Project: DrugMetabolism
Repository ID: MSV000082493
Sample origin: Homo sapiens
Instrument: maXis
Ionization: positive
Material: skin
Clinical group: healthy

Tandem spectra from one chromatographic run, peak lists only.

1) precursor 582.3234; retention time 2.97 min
582.3230 = 999; 579.8265 = 65; 89.0554 = 57; 571.3274 = 39; 579.3098 = 37; 133.0827 = 34; 580.3481 = 33; 268.0756 = 32; 177.1090 = 29; 337.1086 = 28; 166.0862 = 27; 267.1562 = 27; 144.0731 = 27; 232.1285 = 20

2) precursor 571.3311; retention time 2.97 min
184.0717 = 999; 133.0843 = 991; 365.1379 = 939; 177.1110 = 909; 144.0751 = 739; 166.0887 = 698; 232.1283 = 559; 89.0548 = 555; 188.0999 = 506; 181.0487 = 360; 254.1449 = 328; 210.1170 = 280; 363.1897 = 272; 221.1375 = 250

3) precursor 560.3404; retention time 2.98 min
177.1098 = 999; 133.0851 = 928; 89.0551 = 653; 351.1773 = 410; 199.1259 = 393; 337.1041 = 324; 221.1372 = 307; 243.1523 = 303; 155.0973 = 279; 349.1583 = 240; 168.1055 = 193; 549.3259 = 142; 557.2748 = 141; 102.0633 = 140

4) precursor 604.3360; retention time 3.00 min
604.3370 = 999; 133.0834 = 169; 89.0564 = 122; 601.8549 = 122; 177.1091 = 76; 602.3560 = 61; 593.3445 = 59; 221.1370 = 51; 601.3249 = 47; 199.1246 = 45; 593.8469 = 43; 254.1447 = 42; 210.1140 = 31; 155.0945 = 30

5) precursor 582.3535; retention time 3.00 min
268.0841 = 999; 133.0838 = 977; 177.1116 = 681; 89.0546 = 624; 124.0362 = 449; 199.1238 = 304; 243.1513 = 251; 221.1383 = 217; 155.0979 = 209; 337.1096 = 209; 267.1575 = 187; 124.0758 = 168; 166.0893 = 156; 102.0646 = 153

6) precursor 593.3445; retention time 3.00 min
133.0843 = 999; 89.0561 = 645; 188.1021 = 619; 166.0902 = 500; 210.1150 = 457; 337.1011 = 340; 591.3176 = 327; 221.1414 = 323; 144.0746 = 318; 177.1114 = 318; 277.1063 = 279; 276.1567 = 253; 335.1823 = 245; 232.1296 = 229

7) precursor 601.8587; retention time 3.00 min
133.0831 = 999; 177.1138 = 602; 89.0562 = 488; 601.8596 = 398; 599.3790 = 319; 243.1525 = 195; 335.1833 = 192; 102.0656 = 189; 265.1639 = 189; 155.0979 = 178; 309.1954 = 170; 221.1380 = 163; 277.1025 = 154; 598.3612 = 144

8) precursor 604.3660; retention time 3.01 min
133.0839 = 999; 177.1100 = 689; 89.0562 = 596; 221.1380 = 459; 155.0963 = 425; 199.1284 = 338; 243.1498 = 271; 277.1042 = 259; 602.3544 = 179; 365.1422 = 176; 144.0757 = 154; 146.0914 = 146; 351.1815 = 143; 601.3172 = 138

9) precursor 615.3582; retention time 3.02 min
133.0826 = 999; 232.1291 = 566; 89.0551 = 479; 188.1024 = 450; 615.3595 = 391; 177.1079 = 343; 166.0895 = 341; 283.1677 = 286; 612.3260 = 258; 221.1347 = 247; 144.0753 = 243; 613.3718 = 240; 337.0970 = 232; 613.2296 = 225

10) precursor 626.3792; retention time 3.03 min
623.0334 = 999; 624.0336 = 346; 133.0835 = 180; 177.1106 = 133; 89.0563 = 126; 622.0328 = 91; 221.1438 = 76; 623.3394 = 70; 155.0956 = 52; 199.1271 = 49; 175.0947 = 44

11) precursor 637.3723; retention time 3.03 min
133.0834 = 999; 89.0552 = 356; 177.1127 = 339; 232.1303 = 288; 254.1462 = 263; 188.1009 = 192; 321.1676 = 182; 349.1958 = 152; 210.1126 = 150; 351.2139 = 146; 166.0933 = 131; 635.3784 = 131; 634.3418 = 122; 323.1818 = 112

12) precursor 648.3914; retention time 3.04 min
337.1031 = 999; 133.0845 = 577; 177.1108 = 324; 89.0563 = 268; 221.1366 = 205; 199.1254 = 173; 155.0968 = 151; 335.1817 = 147; 646.3871 = 129; 87.0381 = 125; 338.1074 = 123; 645.3464 = 117; 645.8641 = 109; 134.0895 = 84

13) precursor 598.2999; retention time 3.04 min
184.0731 = 999; 598.3011 = 550; 595.3402 = 287; 307.1686 = 189; 185.0784 = 80; 337.1065 = 71; 361.1775 = 69; 596.3160 = 59; 349.1767 = 50; 362.1822 = 48; 353.1999 = 42; 133.0464 = 41; 308.1730 = 41

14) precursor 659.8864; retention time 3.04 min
181.0485 = 999; 343.1048 = 356; 133.0825 = 134; 182.0520 = 110; 199.0589 = 100; 344.1068 = 85; 89.0575 = 85; 177.1074 = 84; 325.0895 = 73; 107.0459 = 71; 281.1556 = 66; 166.0868 = 59; 221.1388 = 56; 187.1113 = 47

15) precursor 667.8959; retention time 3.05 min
667.9004 = 999; 133.0823 = 972; 177.1116 = 749; 89.0552 = 654; 351.2158 = 530; 351.1808 = 359; 283.1705 = 339; 221.1349 = 322; 243.1494 = 322; 352.2166 = 322; 155.0969 = 294; 166.0891 = 263; 199.1250 = 240; 142.0907 = 229

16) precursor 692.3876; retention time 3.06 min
692.3873 = 999; 689.9111 = 282; 690.4041 = 158; 166.0907 = 83; 89.0553 = 80; 177.0888 = 63; 689.3850 = 57; 681.9030 = 52; 367.2137 = 46; 177.1119 = 44; 199.1245 = 41; 681.3838 = 41; 351.2135 = 40; 690.3201 = 35

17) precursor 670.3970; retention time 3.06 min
133.0837 = 999; 177.0886 = 949; 89.0534 = 924; 163.0722 = 708; 221.1350 = 694; 177.1129 = 683; 667.3663 = 582; 195.1031 = 517; 667.8938 = 456; 668.3925 = 449; 137.0575 = 363; 168.1069 = 277; 243.1512 = 270; 155.0988 = 241

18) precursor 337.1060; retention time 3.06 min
337.1057 = 999; 335.1838 = 147; 321.1773 = 18; 318.1689 = 14; 163.0749 = 14; 177.0976 = 14; 335.2264 = 11; 107.0870 = 10; 291.1264 = 10; 310.1686 = 10; 143.0872 = 9; 160.9889 = 9; 170.0560 = 9; 244.1310 = 9

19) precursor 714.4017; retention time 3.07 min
714.3997 = 999; 711.9263 = 151; 712.4268 = 97; 711.3876 = 94; 89.0542 = 46; 133.0853 = 45; 367.2128 = 35; 197.1234 = 30; 309.2023 = 29; 335.1783 = 29; 338.0989 = 29; 177.1103 = 27; 703.4001 = 27; 381.2207 = 27

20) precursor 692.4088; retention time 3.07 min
177.1104 = 999; 133.0831 = 913; 89.0546 = 582; 221.1367 = 552; 689.9028 = 495; 349.1975 = 260; 163.0714 = 257; 379.1737 = 245; 155.0989 = 236; 351.2165 = 233; 690.4057 = 203; 365.1906 = 200; 351.1780 = 182; 166.0894 = 176

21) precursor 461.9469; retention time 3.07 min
133.0821 = 999; 89.0557 = 633; 124.0793 = 440; 177.1121 = 330; 155.0969 = 270; 87.0404 = 177; 102.0648 = 168; 188.1027 = 157; 233.0762 = 156; 249.1463 = 156; 199.1243 = 151; 166.0891 = 137; 80.0500 = 125; 263.1371 = 122

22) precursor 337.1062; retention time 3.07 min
337.1047 = 999; 335.1859 = 235; 335.1480 = 40; 247.0866 = 20; 210.0884 = 19; 191.0810 = 14; 211.0982 = 13; 285.1083 = 13; 204.0930 = 12; 147.0860 = 12; 227.0893 = 12; 317.1875 = 12; 109.0606 = 11; 172.0776 = 11

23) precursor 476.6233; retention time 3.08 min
133.0828 = 999; 89.0559 = 819; 177.1102 = 775; 155.0969 = 542; 124.0786 = 507; 80.0500 = 358; 221.1355 = 294; 87.0393 = 265; 166.0885 = 247; 146.0900 = 221; 249.1423 = 212; 102.0622 = 193; 188.1062 = 152; 144.0767 = 148

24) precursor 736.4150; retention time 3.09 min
736.4153 = 999; 733.9372 = 89; 734.4365 = 70; 725.4239 = 59; 177.1089 = 58; 407.2010 = 52; 133.0852 = 51; 733.4172 = 47; 562.3359 = 33; 309.1917 = 32; 210.1114 = 31; 391.2084 = 30; 221.1383 = 29; 710.6696 = 29

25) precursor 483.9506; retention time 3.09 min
89.0565 = 999; 133.0838 = 888; 481.2741 = 881; 144.0747 = 671; 482.2578 = 626; 481.2407 = 612; 166.0882 = 553; 221.1402 = 512; 124.0755 = 436; 177.1078 = 377; 188.1056 = 377; 210.1171 = 356; 87.0414 = 301; 481.9261 = 297

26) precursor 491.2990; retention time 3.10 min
133.0832 = 999; 89.0566 = 823; 124.0778 = 706; 177.1114 = 603; 155.0976 = 452; 87.0405 = 347; 102.0635 = 339; 199.1221 = 295; 489.2386 = 258; 146.0883 = 232; 279.1622 = 200; 168.1055 = 198; 249.1472 = 184; 267.1563 = 184

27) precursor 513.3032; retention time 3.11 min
133.0822 = 999; 177.1111 = 996; 89.0535 = 810; 166.0879 = 720; 511.2914 = 463; 188.1007 = 423; 155.0979 = 418; 511.3208 = 418; 221.1348 = 364; 144.0769 = 342; 199.1216 = 285; 102.0631 = 274; 511.6129 = 251; 146.0889 = 243

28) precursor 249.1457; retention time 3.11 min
249.1463 = 999; 216.0253 = 82; 188.0735 = 77; 233.1589 = 59; 227.1122 = 46; 175.1130 = 42; 195.0275 = 40; 162.0778 = 39; 178.0096 = 38; 182.0704 = 38; 231.0568 = 38; 143.9044 = 35; 146.0568 = 35; 241.1011 = 35

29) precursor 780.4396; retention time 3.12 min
780.4389 = 999; 777.9556 = 170; 451.2288 = 116; 81.0299 = 85; 437.2478 = 77; 166.0883 = 76; 435.2318 = 71; 453.2457 = 71; 447.2577 = 70; 199.1201 = 68; 133.0818 = 66; 459.1894 = 63; 289.1833 = 62; 349.2393 = 60

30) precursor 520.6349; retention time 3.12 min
133.0827 = 999; 89.0557 = 943; 177.1107 = 640; 155.0977 = 516; 102.0645 = 345; 124.0785 = 293; 221.1417 = 235; 188.1027 = 211; 80.0486 = 210; 144.0764 = 209; 232.1321 = 167; 168.1044 = 164; 146.0932 = 158; 199.1259 = 151

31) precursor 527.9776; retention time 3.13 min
133.0835 = 999; 177.1102 = 678; 89.0543 = 638; 525.3012 = 617; 188.1026 = 555; 102.0639 = 518; 144.0734 = 442; 525.9511 = 398; 526.2777 = 379; 166.0902 = 332; 190.1223 = 269; 210.1180 = 199; 232.1284 = 191; 321.1382 = 175

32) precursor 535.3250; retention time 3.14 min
133.0832 = 999; 177.1112 = 847; 89.0574 = 597; 124.0766 = 581; 155.0984 = 558; 146.0940 = 365; 337.1014 = 282; 102.0653 = 248; 221.1486 = 220; 188.1057 = 200; 533.3173 = 195; 533.2870 = 186; 323.1844 = 179; 168.1089 = 161

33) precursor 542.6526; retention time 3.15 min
337.1053 = 999; 177.1107 = 787; 89.0552 = 550; 133.0832 = 465; 188.1041 = 282; 168.1043 = 277; 540.9653 = 237; 540.6198 = 232; 80.0487 = 194; 155.0976 = 192; 540.3474 = 192; 221.1352 = 183; 539.2838 = 178; 166.0880 = 171

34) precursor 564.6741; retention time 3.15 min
133.0831 = 999; 89.0550 = 772; 337.1054 = 704; 177.1121 = 642; 155.0981 = 489; 102.0643 = 400; 221.1367 = 386; 124.0783 = 377; 199.1246 = 342; 168.1083 = 296; 146.0925 = 243; 243.1520 = 187; 87.0396 = 167; 144.0768 = 147

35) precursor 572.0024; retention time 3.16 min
177.1118 = 999; 133.0841 = 911; 166.0883 = 768; 89.0562 = 733; 144.0765 = 612; 188.1022 = 596; 570.3156 = 559; 146.0922 = 488; 221.1355 = 476; 569.3182 = 366; 155.0971 = 359; 365.1366 = 349; 210.1151 = 330; 232.1283 = 303

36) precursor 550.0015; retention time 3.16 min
337.1045 = 999; 133.0833 = 312; 177.1102 = 237; 89.0547 = 232; 338.1070 = 221; 124.0783 = 217; 233.0764 = 148; 199.1249 = 104; 146.0919 = 96; 155.0975 = 96; 80.0493 = 80; 102.0630 = 80; 547.2676 = 70; 265.1657 = 68

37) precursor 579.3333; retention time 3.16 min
133.0832 = 999; 177.1120 = 637; 89.0551 = 601; 166.0897 = 491; 146.0921 = 351; 221.1374 = 350; 124.0786 = 343; 102.0642 = 271; 577.3196 = 264; 155.0975 = 246; 199.1247 = 212; 144.0722 = 208; 168.1064 = 200; 210.1141 = 192

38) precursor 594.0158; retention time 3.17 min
133.0834 = 999; 177.1114 = 670; 89.0554 = 607; 102.0640 = 285; 155.0968 = 283; 221.1386 = 278; 146.0943 = 205; 124.0793 = 197; 199.1227 = 168; 166.0886 = 160; 210.1173 = 153; 188.1029 = 139; 87.0401 = 138; 254.1431 = 109

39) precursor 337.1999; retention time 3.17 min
337.1983 = 999; 335.1838 = 136; 183.1098 = 17; 277.1446 = 17; 320.2029 = 14; 185.1060 = 13; 201.0979 = 13; 175.0750 = 12; 319.1543 = 12; 165.1102 = 11; 185.0804 = 11; 121.0647 = 11; 161.0578 = 11; 193.0991 = 11

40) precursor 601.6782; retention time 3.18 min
133.0824 = 999; 601.6701 = 983; 89.0558 = 647; 177.1113 = 617; 166.0916 = 465; 599.3271 = 394; 599.6630 = 394; 210.1149 = 393; 232.1303 = 364; 144.0753 = 345; 221.1355 = 340; 80.0508 = 337; 600.0029 = 302; 188.0988 = 298

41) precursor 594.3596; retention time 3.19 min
133.0851 = 999; 177.1101 = 999; 89.0553 = 869; 199.1246 = 635; 155.0959 = 577; 146.0960 = 566; 191.0675 = 547; 417.1578 = 449; 188.1030 = 425; 221.1429 = 332; 591.3089 = 284; 243.1515 = 268; 102.0637 = 255; 592.3195 = 215

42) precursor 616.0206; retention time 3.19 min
133.0828 = 999; 177.1106 = 830; 89.0545 = 472; 210.1193 = 457; 166.0875 = 411; 613.9996 = 350; 614.3375 = 348; 188.1016 = 343; 144.0717 = 278; 613.3382 = 251; 155.0996 = 245; 265.1642 = 226; 254.1396 = 221; 145.0779 = 196

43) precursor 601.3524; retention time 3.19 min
133.0843 = 999; 166.0880 = 646; 144.0755 = 532; 177.1077 = 519; 181.0475 = 457; 598.3666 = 382; 80.0510 = 300; 124.0754 = 297; 89.0561 = 251; 599.3633 = 235; 81.0345 = 222; 188.1012 = 215; 599.6729 = 215; 221.1422 = 212

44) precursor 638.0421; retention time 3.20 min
133.0846 = 999; 89.0557 = 885; 177.1089 = 653; 124.0777 = 459; 155.0972 = 292; 221.1374 = 240; 166.0873 = 219; 144.0746 = 211; 146.0906 = 210; 199.1237 = 207; 102.0649 = 169; 265.1649 = 157; 87.0394 = 137; 243.1517 = 133

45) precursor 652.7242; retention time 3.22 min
337.1046 = 999; 133.0832 = 377; 335.1803 = 233; 177.1129 = 208; 89.0548 = 193; 102.0642 = 136; 199.1270 = 107; 338.1072 = 107; 155.0977 = 101; 124.0775 = 97; 221.1361 = 87; 243.1480 = 80; 146.0897 = 67; 336.1893 = 63

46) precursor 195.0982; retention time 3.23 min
195.0983 = 999; 177.1308 = 156; 121.0589 = 144; 154.0831 = 136; 109.0642 = 94; 176.0741 = 94; 151.1100 = 85; 182.1099 = 82; 95.0813 = 80; 185.0822 = 80; 149.0950 = 71; 133.0824 = 68; 119.0829 = 65; 136.0334 = 62

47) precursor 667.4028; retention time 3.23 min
177.1115 = 999; 133.0845 = 794; 351.2144 = 563; 124.0796 = 508; 89.0553 = 421; 221.1407 = 415; 199.1289 = 380; 155.0974 = 247; 337.1043 = 221; 117.0892 = 198; 665.3494 = 193; 665.3804 = 193; 351.1748 = 172; 149.0955 = 161

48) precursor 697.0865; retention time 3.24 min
177.1094 = 999; 133.0828 = 871; 89.0548 = 748; 221.1382 = 581; 155.0968 = 400; 351.2148 = 400; 199.1234 = 285; 188.1031 = 282; 695.3651 = 280; 144.0722 = 261; 201.1221 = 222; 694.3598 = 222; 102.0626 = 203; 265.1614 = 198

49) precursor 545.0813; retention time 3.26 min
133.0836 = 999; 89.0555 = 679; 177.1106 = 627; 102.0642 = 503; 337.1059 = 452; 155.0977 = 393; 146.0906 = 375; 124.0769 = 306; 221.1367 = 235; 80.0513 = 189; 335.1844 = 183; 168.1061 = 145; 233.0790 = 116; 111.0700 = 110

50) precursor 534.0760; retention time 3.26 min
133.0834 = 999; 89.0558 = 760; 177.1110 = 421; 146.0905 = 288; 102.0645 = 264; 155.0961 = 263; 199.1232 = 240; 124.0774 = 214; 221.1382 = 123; 166.0865 = 121; 265.1610 = 117; 175.0954 = 97; 188.0996 = 80; 144.0799 = 78

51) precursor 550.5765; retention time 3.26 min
133.0835 = 999; 89.0558 = 849; 177.1097 = 529; 337.1023 = 516; 166.0869 = 476; 188.1020 = 387; 80.0508 = 377; 124.0771 = 367; 155.0967 = 302; 144.0751 = 284; 102.0659 = 270; 146.0900 = 225; 168.1031 = 204; 221.1383 = 186

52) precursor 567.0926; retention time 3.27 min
133.0833 = 999; 177.1100 = 723; 89.0557 = 643; 565.3669 = 530; 124.0772 = 419; 155.0984 = 388; 146.0936 = 347; 221.1368 = 332; 102.0646 = 303; 337.1091 = 284; 199.1257 = 192; 565.3071 = 186; 80.0490 = 184; 87.0380 = 174

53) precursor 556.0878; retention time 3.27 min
133.0831 = 999; 89.0558 = 721; 177.1104 = 449; 155.0970 = 412; 80.0504 = 288; 102.0632 = 278; 221.1369 = 267; 124.0778 = 266; 146.0910 = 235; 554.3304 = 218; 553.3348 = 201; 134.0899 = 152; 553.2907 = 151; 243.1514 = 147

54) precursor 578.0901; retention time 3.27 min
133.0828 = 999; 89.0557 = 605; 177.1112 = 534; 146.0919 = 413; 124.0773 = 395; 221.1388 = 281; 155.0973 = 255; 102.0651 = 226; 166.0869 = 190; 188.1024 = 170; 80.0503 = 160; 365.1391 = 115; 576.3126 = 114; 337.1075 = 104

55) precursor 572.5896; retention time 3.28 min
133.0829 = 999; 177.1114 = 558; 89.0554 = 539; 155.0969 = 468; 144.0748 = 398; 146.0929 = 321; 124.0776 = 259; 166.0890 = 256; 188.1020 = 223; 221.1359 = 205; 168.1045 = 203; 210.1136 = 199; 365.1371 = 191; 175.0891 = 152

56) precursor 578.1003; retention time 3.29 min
133.0831 = 999; 177.1099 = 724; 89.0564 = 699; 155.0979 = 467; 124.0787 = 450; 102.0637 = 350; 221.1379 = 310; 337.1076 = 306; 575.3195 = 248; 576.3148 = 226; 199.1216 = 194; 188.1026 = 149; 166.0897 = 148; 87.0393 = 146

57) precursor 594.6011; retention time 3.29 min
133.0834 = 999; 89.0553 = 600; 177.1119 = 505; 188.1025 = 351; 124.0780 = 302; 365.1378 = 290; 155.0976 = 282; 199.1239 = 262; 166.0869 = 256; 102.0634 = 254; 144.0758 = 250; 221.1386 = 198; 146.0937 = 185; 168.1072 = 165

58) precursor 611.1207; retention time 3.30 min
133.0835 = 999; 89.0554 = 917; 177.1107 = 771; 124.0777 = 489; 221.1373 = 467; 146.0912 = 448; 155.0963 = 426; 102.0639 = 355; 199.1248 = 343; 609.3281 = 192; 168.1049 = 191; 166.0884 = 183; 232.1289 = 161; 210.1165 = 152

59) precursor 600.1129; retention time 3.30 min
89.0551 = 999; 124.0780 = 948; 133.0825 = 948; 177.1104 = 787; 221.1369 = 420; 102.0647 = 397; 146.0938 = 359; 199.1228 = 323; 80.0496 = 310; 597.3593 = 307; 87.0396 = 233; 155.1000 = 228; 166.0885 = 210; 265.1444 = 153

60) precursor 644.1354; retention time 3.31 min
133.0828 = 999; 89.0557 = 818; 177.1108 = 792; 124.0780 = 448; 102.0630 = 421; 155.0968 = 385; 199.1234 = 341; 181.0484 = 322; 221.1372 = 310; 80.0496 = 294; 188.1030 = 233; 146.0928 = 230; 265.1607 = 182; 210.1169 = 155
